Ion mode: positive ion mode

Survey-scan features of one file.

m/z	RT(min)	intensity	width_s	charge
137.060	4.66	6.5e1	4	-
148.051	4.68	4.8e1	4	-
683.095	4.68	2.6e1	2	-
209.072	4.68	2.3e1	4	-
561.132	4.68	2.2e1	4	-
165.056	4.68	8.6e1	3	-
540.211	4.68	7.8e1	3	-
305.977	4.68	2.9e1	3	-
318.173	4.69	4.8e1	4	-
344.240	4.69	4.2e1	4	-
851.180	4.69	2.0e1	5	-
596.142	4.70	5.4e1	4	-
263.088	4.71	5.1e1	4	-
186.954	4.71	2.3e1	7	-
557.129	4.73	7.4e1	4	-
433.092	4.73	1.5e1	5	-
831.174	4.74	6.8e1	4	-
128.955	4.74	5.4e1	32	-
340.068	4.74	5.2e1	5	-
736.345	4.74	1.7e1	5	-
625.135	4.75	7.5e1	5	-
331.067	4.75	2.7e1	3	-
177.057	4.75	1.5e1	6	-
344.239	4.76	4.8e1	3	-
626.127	4.76	1.7e1	4	-
578.123	4.77	4.6e1	8	-
141.964	4.79	4.8e1	15	-
593.174	4.79	1.7e1	5	-
169.977	4.79	1.5e1	12	-
596.139	4.81	4.8e1	4	-
578.118	4.81	4.4e1	4	1
463.101	4.81	3.9e1	5	-
111.987	4.81	2.1e1	7	-
186.953	4.82	3.2e1	5	-
624.226	4.83	2.5e1	3	-
165.056	4.84	5.0e1	2	-
854.071	4.85	7.9e1	3	-
678.047	4.85	3.7e1	4	-
1656.213	4.85	3.5e1	2	-
195.063	4.85	2.9e1	3	-
1624.200	4.85	5.1e1	3	1
812.618	4.85	3.6e1	5	2
1512.283	4.86	2.8e1	2	-
479.080	4.86	2.6e1	3	-
763.124	4.86	2.4e1	3	-
1599.260	4.86	1.7e1	3	-
866.078	4.86	1.4e1	4	-
797.603	4.87	6.0e1	3	2
771.817	4.87	4.6e1	4	-
1564.195	4.87	3.4e1	4	1
1594.195	4.88	8.3e1	4	1
778.132	4.88	3.2e1	4	-
786.154	4.88	2.8e1	4	-
1544.305	4.88	2.0e1	3	-
793.137	4.89	7.5e1	5	-
648.030	4.89	4.6e1	4	-
414.052	4.89	2.3e1	4	-
824.556	4.89	1.4e1	3	-
413.041	4.90	5.5e1	3	2
625.133	4.90	5.5e1	4	-
626.256	4.91	2.6e1	6	-
641.138	4.91	1.6e1	5	-
128.952	4.92	4.5e1	5	-
141.960	4.92	3.9e1	6	-
186.958	4.92	2.8e1	6	-
852.205	4.93	3.6e1	4	-
321.047	4.93	3.3e1	3	-
578.123	4.94	6.0e1	4	-
587.043	4.94	2.0e1	4	-
579.130	4.96	8.6e1	4	-
154.988	4.96	2.0e1	3	-
495.106	4.96	5.8e1	4	-
356.101	4.96	1.8e1	4	-
373.107	4.97	1.9e1	6	-
182.189	4.99	5.7e1	4	-
700.139	5.00	5.7e1	3	-
803.158	5.00	2.6e1	5	-
690.156	5.00	2.3e1	3	-
130.010	5.00	1.5e1	6	-
112.018	5.01	1.9e1	8	-
159.964	5.01	1.4e1	5	-
510.199	5.01	7.7e1	3	-
596.138	5.02	6.0e1	8	-
141.962	5.02	5.4e1	58	-
546.090	5.02	3.9e1	4	-
209.154	5.02	2.9e1	3	-
189.092	5.03	4.4e1	3	-
739.069	5.03	1.5e1	4	-
493.104	5.04	5.3e1	4	-
186.960	5.04	4.4e1	4	-
734.079	5.04	3.7e1	3	-
540.201	5.05	4.0e1	3	-
589.150	5.07	7.7e1	3	-
169.980	5.07	1.9e1	11	-
158.003	5.10	3.3e1	17	-
603.172	5.10	1.9e1	3	-
307.093	5.11	7.9e1	3	-
163.063	5.11	4.2e1	2	-
127.043	5.11	4.1e1	3	-
186.956	5.12	3.6e1	5	-
